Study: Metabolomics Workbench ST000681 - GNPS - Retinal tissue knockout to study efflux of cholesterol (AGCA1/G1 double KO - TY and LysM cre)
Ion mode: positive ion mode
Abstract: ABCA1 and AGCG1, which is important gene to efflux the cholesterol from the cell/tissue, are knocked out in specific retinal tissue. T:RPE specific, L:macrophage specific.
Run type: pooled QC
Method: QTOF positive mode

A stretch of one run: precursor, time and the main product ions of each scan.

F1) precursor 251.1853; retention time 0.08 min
{"peaks": [[233.114,7],[149.061,12],[149.030,8],[149.022,38],[143.152,100],[143.116,69],[135.097,3],[121.032,19],[121.024,6],[117.102,7],[117.087,14],[59.052,86],[57.037,5]]}

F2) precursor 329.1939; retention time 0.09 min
{"peaks": [[329.193,38],[327.174,15],[327.154,19],[327.082,100],[327.026,3],[327.008,3],[324.241,23],[324.224,12],[324.189,3],[324.157,5],[310.237,11],[307.216,3],[307.203,10],[307.188,3],[289.200,8],[279.181,7],[279.148,3],[271.196,6],[255.125,5],[253.001,5],[251.192,5],[251.177,24],[250.990,11],[243.135,6],[233.037,9],[227.098,6],[197.077,4],[193.149,9],[176.988,4],[175.138,4],[174.992,21],[153.070,8],[152.065,13],[149.023,17],[98.982,10],[59.064,17]]}

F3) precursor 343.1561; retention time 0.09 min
{"peaks": [[329.248,4],[329.229,4],[329.194,100],[329.167,4],[329.148,15],[329.007,15],[327.240,19],[327.177,5],[327.080,94],[327.002,6],[324.235,18],[324.217,23],[310.233,20],[307.220,4],[307.193,8],[302.162,6],[302.146,29],[289.157,4],[255.153,4],[253.000,11],[251.204,7],[251.179,15],[251.087,6],[251.044,7],[233.031,17],[228.088,4],[176.982,11],[174.987,25],[163.085,7],[163.074,16],[152.062,5],[149.023,17],[143.150,4],[129.047,4],[127.089,4],[127.082,3]]}

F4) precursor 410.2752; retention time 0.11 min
{"peaks": [[410.276,43],[384.332,100],[384.294,32],[384.229,4],[384.211,8],[375.335,2],[367.272,100],[354.248,8],[343.174,10],[337.264,3],[337.221,20],[329.192,14],[329.150,2],[327.181,3],[327.082,5],[327.062,3],[324.245,3],[324.206,2],[309.218,2],[302.144,13],[251.178,3],[251.000,2],[233.168,6],[231.154,3],[203.122,2],[193.141,3],[175.133,14],[173.123,3],[163.073,2],[159.068,4],[132.139,6],[117.092,2],[115.076,6],[101.059,4],[87.046,5],[59.053,4]]}

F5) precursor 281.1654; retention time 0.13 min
{"peaks": [[281.165,2],[279.158,2],[279.094,1],[219.055,1],[207.090,3],[206.090,1],[205.085,4],[151.027,19],[150.026,15],[149.023,100],[121.028,6]]}

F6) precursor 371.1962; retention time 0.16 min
{"peaks": [[371.199,33],[366.350,8],[366.260,93],[366.208,17],[366.175,2],[366.151,9],[366.128,7],[354.370,3],[342.969,3],[337.238,3],[337.218,13],[337.203,19],[337.136,4],[337.092,8],[331.265,5],[320.148,6],[313.217,14],[313.152,18],[301.170,6],[301.141,82],[297.151,3],[279.095,34],[279.081,6],[274.211,2],[270.981,2],[259.193,2],[245.141,5],[241.114,5],[237.103,2],[219.070,4],[219.058,4],[205.083,3],[149.021,3],[147.065,4],[129.055,8],[59.063,100]]}

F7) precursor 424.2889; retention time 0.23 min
{"peaks": [[407.355,3],[407.314,31],[407.271,8],[407.242,9],[407.211,3],[407.194,5],[378.359,4],[341.221,4],[337.209,3],[303.093,3],[245.121,5],[239.164,4],[239.135,100],[231.146,3],[221.128,3],[217.136,5],[203.120,5],[191.119,3],[187.088,6],[177.102,6],[173.109,3],[173.072,3],[159.092,3],[159.060,10],[157.115,3],[151.090,4],[149.012,6],[146.146,4],[133.078,23],[129.049,5],[115.068,4],[101.055,11],[89.058,2],[88.107,3],[87.040,3],[59.060,3]]}

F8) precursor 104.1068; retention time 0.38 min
{"peaks": [[60.080,100],[59.072,5],[58.065,63]]}

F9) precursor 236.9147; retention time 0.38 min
{"peaks": [[236.913,11],[138.938,100],[136.940,47]]}

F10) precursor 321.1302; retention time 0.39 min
{"peaks": [[321.131,100],[285.225,4],[285.156,1],[285.110,24],[285.072,4],[285.037,4],[284.970,31],[284.805,20],[263.047,1],[261.073,3],[238.994,1],[238.940,2],[238.915,7],[237.114,1],[237.050,3],[237.029,4],[237.001,1],[236.938,1],[236.912,28],[222.997,2],[222.984,4],[222.970,2],[222.939,6],[222.905,1],[220.940,9],[202.969,60],[201.931,3],[186.995,1],[186.828,10],[140.935,22],[139.936,2],[138.936,72],[136.938,16],[122.922,2],[114.893,4],[112.894,8]]}

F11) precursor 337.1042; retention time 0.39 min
{"peaks": [[337.104,100],[335.144,9],[335.102,3],[335.077,1],[335.056,1],[334.892,21],[321.128,13],[320.919,1],[285.110,3],[284.971,5],[278.904,2],[260.759,2],[254.853,2],[253.103,1],[252.860,2],[239.068,3],[239.018,1],[238.912,10],[237.025,1],[237.002,1],[236.914,89],[234.917,21],[220.943,1],[202.968,3],[186.826,1],[140.938,9],[138.937,52],[136.939,16],[114.893,2],[112.894,2]]}

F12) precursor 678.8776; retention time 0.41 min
{"peaks": [[678.879,33],[670.872,12],[670.807,65],[610.853,65],[580.902,50],[580.736,74],[572.832,55],[512.873,82],[498.900,21],[490.828,22],[482.923,24],[482.757,44],[474.853,37],[472.860,14],[429.223,19],[414.896,47],[398.921,12],[392.952,11],[392.910,26],[384.785,12],[334.891,18],[332.894,57],[318.918,31],[316.920,100],[310.847,35],[308.850,37],[300.948,12],[294.930,16],[294.873,62],[292.877,31],[286.801,26],[236.913,16],[234.917,69],[218.942,34],[212.971,11],[136.940,29]]}

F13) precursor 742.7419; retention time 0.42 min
{"peaks": [[742.748,26],[692.852,60],[678.877,12],[678.715,11],[670.814,10],[644.789,6],[610.847,7],[594.879,80],[580.890,9],[580.732,14],[578.903,5],[572.829,7],[562.932,9],[562.765,9],[546.780,7],[512.874,28],[496.901,73],[490.828,7],[474.857,5],[472.866,6],[464.785,9],[414.900,33],[398.921,25],[392.903,6],[332.893,41],[316.918,100],[310.846,7],[308.848,14],[300.947,19],[294.872,11],[292.874,23],[286.803,6],[284.804,5],[234.917,51],[218.942,35],[136.940,19]]}

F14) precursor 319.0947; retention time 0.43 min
{"peaks": [[319.095,100],[317.115,38],[316.920,11],[295.129,1],[295.098,1],[295.014,3],[274.909,1],[236.915,5],[234.916,10],[220.939,10],[220.902,2],[218.943,22],[138.938,21],[136.940,18],[122.924,1],[94.930,1]]}

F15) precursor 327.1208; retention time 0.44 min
{"peaks": [[327.118,38],[319.183,1],[319.160,1],[319.095,100],[318.918,4],[318.887,1],[317.117,19],[316.923,6],[295.008,1],[236.915,4],[234.918,4],[220.941,8],[220.899,2],[218.942,9],[138.938,5],[136.941,2]]}

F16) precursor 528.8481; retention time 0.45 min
{"peaks": [[528.855,16],[513.313,2],[513.235,8],[513.171,8],[513.060,2],[512.874,25],[499.213,2],[499.131,2],[499.060,2],[498.923,2],[498.894,2],[498.869,2],[481.223,5],[480.942,3],[431.157,2],[431.082,2],[430.874,13],[425.135,77],[415.042,2],[414.898,20],[400.923,2],[340.881,2],[333.051,2],[332.894,75],[318.922,3],[317.061,3],[316.921,42],[300.947,5],[251.106,2],[236.916,3],[234.918,100],[218.942,24],[176.876,3],[166.958,2],[160.903,1],[136.940,51]]}

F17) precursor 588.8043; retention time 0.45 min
{"peaks": [[588.804,14],[531.249,6],[531.095,8],[529.256,6],[529.231,6],[528.863,18],[528.757,7],[512.878,11],[512.858,6],[499.233,7],[490.897,8],[490.820,12],[470.806,5],[432.881,5],[432.848,6],[430.870,14],[425.136,70],[414.890,13],[392.901,22],[372.823,6],[334.886,20],[332.893,75],[332.812,7],[319.103,6],[318.918,6],[316.920,33],[310.844,9],[294.872,10],[292.876,7],[252.933,6],[236.915,24],[234.916,100],[218.941,13],[176.874,31],[138.937,8],[136.941,22]]}

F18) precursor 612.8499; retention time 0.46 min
{"peaks": [[612.848,13],[595.350,46],[595.318,9],[594.900,9],[594.870,31],[588.793,8],[552.808,13],[534.805,10],[530.849,16],[528.845,8],[514.870,11],[512.867,18],[496.898,55],[490.876,13],[490.803,7],[454.821,11],[425.138,53],[414.897,34],[398.908,12],[392.908,31],[334.888,26],[332.891,56],[319.092,11],[318.914,8],[317.113,100],[316.922,75],[310.841,8],[300.943,17],[294.930,15],[294.872,19],[236.915,16],[234.917,71],[218.944,43],[176.876,35],[138.940,13],[136.939,32]]}

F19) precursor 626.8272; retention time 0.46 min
{"peaks": [[626.826,25],[613.352,14],[613.247,20],[612.855,15],[612.827,30],[595.348,47],[595.267,24],[594.882,56],[588.858,12],[588.802,18],[528.853,32],[514.833,14],[512.879,14],[496.901,41],[454.830,12],[430.868,29],[430.778,14],[425.138,98],[416.863,12],[414.902,33],[392.908,39],[334.890,19],[332.894,86],[318.916,20],[318.878,12],[317.115,72],[317.057,20],[316.919,81],[300.944,14],[274.913,15],[236.914,22],[234.917,100],[218.942,37],[176.876,49],[138.940,12],[136.937,32]]}

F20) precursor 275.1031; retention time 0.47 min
{"peaks": [[258.063,12],[257.206,13],[257.170,13],[257.150,4],[257.134,6],[257.058,83],[245.113,45],[245.079,8],[239.160,13],[227.190,4],[225.152,9],[221.155,4],[207.097,5],[197.118,4],[193.124,5],[182.131,3],[179.143,5],[176.874,4],[170.078,4],[169.075,10],[161.136,4],[161.095,5],[160.084,14],[159.079,100],[147.112,9],[145.056,5],[144.056,32],[141.069,13],[139.106,5],[132.090,4],[131.085,27],[131.049,20],[129.067,5],[128.068,4],[123.078,4],[115.050,4]]}

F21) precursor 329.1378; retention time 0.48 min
{"peaks": [[329.135,25],[315.188,5],[315.165,14],[315.138,2],[315.118,12],[315.086,47],[277.186,4],[277.172,2],[277.137,4],[277.083,100],[277.054,2],[275.162,2],[275.134,3],[275.103,2],[275.081,5],[274.170,2],[269.131,2],[258.064,2],[257.171,3],[257.054,7],[245.119,3],[239.161,2],[237.176,1],[232.962,2],[231.100,3],[229.111,2],[227.118,2],[213.049,2],[210.119,3],[159.082,3],[157.051,2],[150.978,2],[136.943,2],[135.117,2],[98.988,2],[59.063,2]]}

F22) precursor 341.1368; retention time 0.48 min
{"peaks": [[341.140,72],[329.192,20],[329.172,9],[329.137,54],[329.109,19],[329.068,3],[329.050,2],[328.992,6],[315.183,18],[315.157,7],[315.135,7],[315.115,12],[315.082,43],[281.045,2],[277.185,8],[277.083,100],[276.210,4],[275.123,6],[275.088,2],[274.083,3],[269.131,3],[265.093,4],[259.133,3],[259.086,2],[258.069,3],[257.180,7],[257.062,7],[245.110,7],[243.152,3],[229.111,4],[227.063,3],[210.120,2],[176.873,9],[160.903,5],[157.049,5],[129.060,3]]}

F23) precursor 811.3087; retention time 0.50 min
{"peaks": [[811.310,13],[469.163,3],[453.168,12],[425.135,100],[423.786,1]]}

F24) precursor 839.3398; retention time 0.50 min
{"peaks": [[839.341,25],[811.311,1],[453.166,100],[425.135,78]]}

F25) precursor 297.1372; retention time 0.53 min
{"peaks": [[297.138,56],[281.218,4],[281.140,75],[281.090,4],[280.158,9],[279.228,6],[279.123,6],[267.195,3],[267.148,6],[267.127,2],[267.097,4],[265.138,2],[263.204,2],[261.190,2],[261.111,10],[253.159,2],[249.177,3],[223.132,2],[207.095,5],[206.089,8],[205.089,2],[151.074,3],[151.028,25],[150.026,50],[149.023,42],[147.063,4],[135.080,18],[134.070,2],[133.064,100],[129.054,2],[123.082,2],[122.031,2],[121.098,2],[121.030,3],[105.067,2],[59.064,4]]}

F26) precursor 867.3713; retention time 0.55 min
{"peaks": [[867.371,36],[456.171,3],[455.063,11],[454.881,18],[454.721,24],[454.394,27],[454.252,7],[454.057,18],[453.166,100],[451.729,7],[437.192,1]]}

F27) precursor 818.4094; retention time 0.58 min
{"peaks": [[818.414,28],[453.168,9],[432.239,62],[415.212,100],[404.208,19],[397.201,1],[387.181,28],[295.118,1],[281.139,6],[267.122,2],[135.080,3],[119.085,9]]}

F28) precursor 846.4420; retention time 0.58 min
{"peaks": [[846.444,34],[432.238,52],[430.868,2],[416.855,1],[415.212,100],[413.896,2],[397.202,5],[295.118,5],[281.139,15],[147.065,1],[135.080,5],[119.085,13]]}

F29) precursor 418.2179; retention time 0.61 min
{"peaks": [[418.216,63],[401.179,3],[397.262,3],[397.201,70],[383.157,4],[318.300,75],[318.213,4],[318.190,3],[318.146,5],[318.130,4],[301.202,3],[295.227,2],[295.123,3],[283.222,3],[283.175,2],[283.143,2],[277.224,5],[274.277,4],[269.169,3],[263.132,3],[255.165,4],[171.118,3],[150.113,5],[137.090,2],[136.084,8],[135.080,6],[133.065,5],[122.096,6],[121.092,26],[120.088,89],[119.085,100],[119.049,3],[118.074,4],[117.070,3],[116.058,3],[115.057,3]]}

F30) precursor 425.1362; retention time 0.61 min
{"peaks": [[425.137,100],[418.258,2],[418.220,16],[401.199,1],[397.268,2],[397.199,13],[397.105,1],[383.232,1],[318.301,9],[318.117,1],[298.132,1],[295.238,1],[295.218,1],[295.185,1],[295.122,1],[277.217,2],[274.278,1],[255.155,1],[157.099,1],[137.087,1],[135.081,1],[120.091,2],[119.083,1]]}

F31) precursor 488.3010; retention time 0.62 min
{"peaks": [[488.298,26],[485.269,5],[485.198,5],[473.264,100],[460.260,2],[437.195,9],[119.084,1],[102.129,1],[74.097,14]]}

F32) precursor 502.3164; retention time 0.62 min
{"peaks": [[502.316,100],[500.712,1],[488.302,9],[485.262,2],[485.196,1],[473.266,27],[437.193,2],[415.212,1],[119.084,1],[88.113,53]]}

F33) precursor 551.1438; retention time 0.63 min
{"peaks": [[516.331,49],[516.200,1],[502.315,100],[500.712,2],[488.319,1],[488.297,3],[473.269,11],[453.166,31],[437.194,1],[415.213,2]]}

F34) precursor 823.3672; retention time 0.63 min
{"peaks": [[551.324,12],[551.140,3],[516.331,21],[502.316,46],[488.300,2],[473.265,5],[453.166,27],[437.195,100],[435.805,1],[415.209,2],[409.162,11]]}

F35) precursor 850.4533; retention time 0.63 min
{"peaks": [[850.454,8],[823.376,27],[551.318,5],[516.332,8],[502.313,22],[473.263,2],[453.166,14],[437.193,100],[436.250,3],[435.814,2],[435.247,5],[434.243,7],[433.243,6],[432.238,3],[419.219,3],[418.222,7],[417.217,9],[416.214,7],[415.210,4],[409.163,10],[120.089,2],[119.084,3]]}

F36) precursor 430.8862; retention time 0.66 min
{"peaks": [[415.214,1],[414.195,3],[413.192,1],[410.326,22],[410.275,2],[410.231,2],[410.173,8],[375.290,6],[357.279,83],[339.267,7],[332.145,2],[321.258,3],[315.122,8],[297.133,47],[280.127,1],[279.123,11],[275.200,1],[263.127,1],[261.183,2],[247.168,2],[243.207,2],[229.196,2],[221.152,2],[215.179,3],[203.139,1],[195.127,2],[175.148,1],[161.131,1],[151.075,4],[149.059,3],[147.064,1],[135.080,3],[133.064,100],[129.054,2],[120.089,1],[119.085,5]]}

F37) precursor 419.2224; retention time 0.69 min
{"peaks": [[419.224,98],[415.229,8],[414.247,6],[414.219,10],[414.098,5],[397.247,4],[275.170,4],[271.273,4],[271.223,44],[271.189,18],[271.159,17],[271.144,7],[271.098,3],[264.132,3],[263.125,10],[253.221,10],[239.161,4],[228.291,4],[217.195,10],[198.116,3],[183.135,3],[153.128,3],[151.157,3],[151.066,3],[149.027,3],[149.018,6],[137.087,12],[136.081,15],[135.078,19],[134.068,11],[133.063,16],[122.096,12],[121.092,52],[120.088,100],[119.085,97],[117.072,4]]}

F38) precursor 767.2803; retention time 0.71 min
{"peaks": [[767.283,3],[517.334,28],[517.176,4],[453.168,100],[437.192,2],[435.250,4],[435.170,3],[418.217,32],[416.210,1],[353.184,2],[353.079,3]]}

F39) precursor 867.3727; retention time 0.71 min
{"peaks": [[867.373,37],[455.064,8],[454.883,13],[454.722,15],[454.395,17],[454.251,5],[454.059,11],[453.167,100],[451.730,5],[437.192,2]]}

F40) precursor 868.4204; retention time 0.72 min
{"peaks": [[454.171,74],[453.167,100],[452.729,1],[451.730,1]]}
